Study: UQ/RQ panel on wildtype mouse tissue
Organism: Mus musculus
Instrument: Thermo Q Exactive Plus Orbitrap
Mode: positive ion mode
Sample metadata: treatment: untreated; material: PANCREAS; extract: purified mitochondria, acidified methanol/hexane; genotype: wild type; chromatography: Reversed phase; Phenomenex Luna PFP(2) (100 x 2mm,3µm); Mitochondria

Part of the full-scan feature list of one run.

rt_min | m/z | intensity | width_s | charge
0.29 | 816.689 | 5.1e4 | 2 | -
0.29 | 929.595 | 2.6e4 | 1 | -
0.29 | 884.537 | 2.3e4 | 15 | -
0.29 | 926.521 | 5.0e4 | 5 | 1
0.30 | 878.546 | 4.1e4 | 1 | -
0.30 | 777.553 | 2.2e4 | 7 | -
0.31 | 864.555 | 3.3e4 | 10 | -
0.31 | 929.585 | 3.1e4 | 2 | -
0.31 | 880.604 | 2.8e4 | 22 | -
0.31 | 875.731 | 2.2e4 | 5 | -
0.31 | 834.526 | 3.3e4 | 2 | -
0.31 | 835.605 | 2.8e4 | 2 | -
0.31 | 820.567 | 2.4e4 | 1 | -
0.31 | 882.506 | 2.2e4 | 1 | -
0.32 | 890.601 | 3.0e4 | 5 | -
0.32 | 832.600 | 2.3e4 | 2 | -
0.32 | 881.490 | 3.7e4 | 2 | -
0.32 | 933.535 | 2.8e4 | 14 | -
0.32 | 826.574 | 2.4e4 | 4 | -
0.32 | 737.587 | 2.2e4 | 4 | -
0.33 | 890.466 | 6.4e4 | 2 | -
0.33 | 872.566 | 2.8e4 | 4 | -
0.33 | 817.658 | 2.6e4 | 3 | -
0.33 | 878.554 | 3.6e4 | 3 | -
0.33 | 892.476 | 3.1e4 | 1 | -
0.33 | 907.595 | 5.1e4 | 1 | -
0.33 | 834.514 | 3.9e4 | 5 | -
0.33 | 890.629 | 3.0e4 | 4 | -
0.33 | 828.527 | 2.4e4 | 2 | 1
0.34 | 890.437 | 7.3e4 | 2 | -
0.34 | 816.694 | 4.5e4 | 1 | -
0.34 | 776.557 | 4.0e4 | 6 | -
0.34 | 836.417 | 3.5e4 | 3 | -
0.34 | 882.482 | 2.8e4 | 3 | -
0.34 | 835.602 | 2.2e4 | 1 | -
0.35 | 881.516 | 3.5e4 | 1 | -
0.35 | 896.488 | 2.5e4 | 7 | -
0.35 | 854.575 | 3.0e4 | 1 | -
0.35 | 826.562 | 2.2e4 | 4 | -
0.36 | 834.244 | 2.7e4 | 3 | -
0.36 | 828.511 | 2.5e4 | 2 | -
0.36 | 929.606 | 2.9e4 | 3 | -
0.36 | 749.598 | 3.3e4 | 4 | -
0.37 | 907.595 | 4.7e4 | 3 | -
0.37 | 932.503 | 2.7e4 | 6 | -
0.37 | 891.472 | 3.4e4 | 1 | -
0.37 | 820.582 | 2.5e4 | 3 | -
0.38 | 890.437 | 7.1e4 | 1 | -
0.39 | 817.659 | 2.2e4 | 3 | -
0.39 | 652.418 | 2.2e4 | 2 | -
0.40 | 708.517 | 2.7e4 | 1 | -
0.40 | 834.515 | 3.2e4 | 2 | -
0.40 | 826.566 | 2.3e4 | 3 | -
0.40 | 881.520 | 3.2e4 | 2 | -
0.40 | 932.508 | 2.6e4 | 4 | -
0.41 | 815.704 | 5.3e4 | 1 | -
0.41 | 878.550 | 3.7e4 | 2 | -
0.41 | 929.599 | 2.8e4 | 4 | -
0.41 | 828.511 | 2.1e4 | 1 | -
0.42 | 882.504 | 2.6e4 | 2 | -
0.42 | 890.464 | 6.9e4 | 6 | -
0.42 | 872.565 | 2.5e4 | 7 | -
0.42 | 834.249 | 2.5e4 | 2 | -
0.43 | 820.572 | 2.5e4 | 1 | -
0.43 | 749.619 | 3.9e4 | 1 | -
0.43 | 850.569 | 3.2e4 | 9 | -
0.43 | 933.530 | 2.3e4 | 1 | -
0.43 | 865.567 | 2.1e4 | 6 | -
0.44 | 834.243 | 2.4e4 | 1 | -
0.45 | 606.369 | 2.7e4 | 3 | 1
0.45 | 672.409 | 2.9e4 | 4 | 2
0.45 | 844.612 | 3.7e4 | 2 | -
0.45 | 912.587 | 3.4e4 | 13 | -
0.45 | 891.469 | 2.9e4 | 3 | 1
0.45 | 836.284 | 2.9e4 | 2 | -
0.45 | 650.395 | 2.7e4 | 4 | 2
0.46 | 880.627 | 3.4e4 | 3 | -
0.46 | 850.561 | 3.3e4 | 5 | -
0.46 | 833.585 | 2.2e4 | 1 | -
0.46 | 878.537 | 4.2e4 | 1 | -
0.46 | 631.557 | 2.9e4 | 20 | -
0.46 | 795.575 | 2.6e4 | 4 | -
0.46 | 903.572 | 5.4e4 | 3 | -
0.46 | 862.521 | 5.4e4 | 2 | -
0.47 | 928.588 | 5.7e4 | 7 | -
0.47 | 890.612 | 4.5e4 | 2 | 1
0.47 | 881.515 | 3.0e4 | 6 | -
0.47 | 929.602 | 3.9e4 | 5 | -
0.47 | 601.514 | 2.5e4 | 1 | -
0.47 | 686.537 | 2.1e4 | 2 | -
0.47 | 844.605 | 4.2e4 | 2 | 1
0.47 | 830.561 | 4.0e4 | 4 | 1
0.48 | 842.568 | 7.4e4 | 5 | -
0.48 | 718.567 | 6.9e4 | 5 | -
0.48 | 907.617 | 6.7e4 | 6 | -
0.48 | 788.922 | 5.3e4 | 2 | 1
0.48 | 886.553 | 4.8e4 | 27 | -
0.48 | 743.554 | 3.9e4 | 2 | -
0.48 | 754.559 | 3.4e4 | 4 | 1
0.48 | 798.629 | 2.3e4 | 3 | -
0.48 | 923.726 | 2.3e4 | 2 | -
0.48 | 799.547 | 2.2e4 | 2 | -
0.48 | 752.558 | 7.6e4 | 5 | -
0.48 | 760.219 | 4.5e4 | 3 | -
0.48 | 634.454 | 4.1e4 | 4 | -
0.48 | 726.547 | 3.9e4 | 4 | 1
0.48 | 716.543 | 3.9e4 | 3 | 1
0.48 | 771.580 | 3.0e4 | 2 | -
0.48 | 846.622 | 2.5e4 | 2 | -
0.48 | 976.775 | 2.5e4 | 2 | -
0.48 | 642.515 | 2.4e4 | 3 | -
0.48 | 665.455 | 2.3e4 | 3 | -
0.48 | 635.465 | 2.1e4 | 3 | -
0.48 | 749.617 | 7.9e4 | 1 | -
0.48 | 776.560 | 7.3e4 | 6 | 1
0.48 | 832.587 | 6.6e4 | 3 | 1
0.48 | 737.585 | 6.2e4 | 3 | -
0.48 | 794.568 | 5.5e4 | 6 | -
0.48 | 758.218 | 5.3e4 | 1 | -
0.48 | 826.572 | 5.2e4 | 3 | 1
0.48 | 745.570 | 5.0e4 | 5 | -
0.48 | 708.504 | 4.5e4 | 4 | -
0.48 | 797.601 | 4.4e4 | 2 | -
0.48 | 702.545 | 4.0e4 | 4 | 1
0.48 | 884.750 | 3.9e4 | 2 | 1
0.48 | 854.586 | 3.8e4 | 5 | -
0.48 | 672.525 | 3.4e4 | 3 | 1
0.48 | 644.497 | 3.4e4 | 4 | -
0.48 | 866.645 | 3.3e4 | 2 | 1
0.48 | 914.763 | 3.2e4 | 2 | 1
0.48 | 688.518 | 3.1e4 | 3 | 1
0.48 | 858.724 | 2.9e4 | 1 | 1
0.48 | 706.540 | 2.9e4 | 2 | 1
0.48 | 722.501 | 2.7e4 | 2 | 1
0.48 | 898.732 | 2.6e4 | 2 | -
0.48 | 894.675 | 2.5e4 | 2 | -
0.48 | 610.625 | 2.4e4 | 1 | -
0.48 | 924.738 | 2.3e4 | 3 | -
0.48 | 760.282 | 2.2e4 | 2 | -
0.48 | 930.591 | 2.2e4 | 4 | -
0.48 | 851.562 | 2.1e4 | 3 | -
0.48 | 773.614 | 5.4e4 | 4 | -
0.48 | 952.774 | 4.7e4 | 3 | 1
0.48 | 696.438 | 4.1e4 | 1 | -
0.48 | 922.722 | 3.7e4 | 3 | -
0.48 | 678.476 | 3.7e4 | 4 | -
0.48 | 722.486 | 3.3e4 | 2 | -
0.48 | 700.531 | 3.0e4 | 5 | 1
0.48 | 719.565 | 2.9e4 | 3 | -
0.48 | 940.772 | 2.7e4 | 2 | 1
0.48 | 901.560 | 2.1e4 | 10 | -
0.49 | 652.412 | 5.6e4 | 1 | -
0.49 | 620.441 | 5.4e4 | 4 | -
0.49 | 892.650 | 2.9e4 | 5 | 1
0.49 | 692.407 | 2.4e4 | 1 | -
0.49 | 616.461 | 2.3e4 | 3 | -
0.49 | 908.621 | 2.2e4 | 4 | -
0.49 | 882.504 | 2.2e4 | 3 | -
0.49 | 912.583 | 3.1e4 | 1 | -
0.49 | 861.518 | 3.8e4 | 3 | -
0.49 | 828.531 | 2.3e4 | 3 | -
0.50 | 891.472 | 3.4e4 | 1 | 1
0.50 | 878.544 | 4.2e4 | 2 | -
0.50 | 884.537 | 2.7e4 | 3 | -
0.50 | 873.565 | 2.2e4 | 4 | -
0.50 | 907.593 | 5.8e4 | 1 | -
0.50 | 881.488 | 3.1e4 | 2 | -
0.50 | 880.508 | 2.7e4 | 3 | -
0.50 | 843.577 | 2.1e4 | 1 | -
0.50 | 932.498 | 2.2e4 | 1 | -
0.51 | 892.456 | 2.6e4 | 1 | -
0.51 | 603.204 | 2.2e4 | 2 | -
0.51 | 698.313 | 2.3e4 | 1 | -
0.52 | 815.700 | 7.9e4 | 3 | -
0.52 | 760.265 | 7.1e4 | 1 | -
0.52 | 636.329 | 5.2e4 | 1 | 1
0.52 | 737.572 | 3.6e4 | 2 | -
0.52 | 984.683 | 2.8e4 | 1 | -
0.52 | 850.557 | 2.7e4 | 1 | 1
0.52 | 767.225 | 2.5e4 | 1 | 1
0.52 | 829.175 | 2.5e4 | 1 | -
0.52 | 737.784 | 2.5e4 | 1 | -
0.52 | 997.364 | 6.8e4 | 1 | 1
0.52 | 773.220 | 6.7e4 | 1 | 1
0.52 | 972.667 | 6.5e4 | 1 | 1
0.52 | 761.256 | 4.4e4 | 1 | -
0.52 | 991.344 | 4.3e4 | 1 | 1
0.52 | 835.624 | 3.9e4 | 1 | -
0.52 | 827.182 | 3.7e4 | 1 | -
0.52 | 823.145 | 3.1e4 | 1 | -
0.52 | 788.920 | 2.7e4 | 2 | -
0.52 | 817.670 | 5.2e4 | 2 | -
0.52 | 813.195 | 2.6e4 | 1 | -
0.52 | 782.268 | 2.2e4 | 2 | 1
0.53 | 797.215 | 3.1e4 | 2 | -
0.53 | 912.586 | 2.4e4 | 1 | -
0.53 | 776.560 | 3.7e4 | 2 | 1
0.53 | 749.619 | 3.5e4 | 1 | -
0.53 | 834.598 | 4.5e4 | 1 | 1
0.53 | 890.620 | 4.0e4 | 3 | -
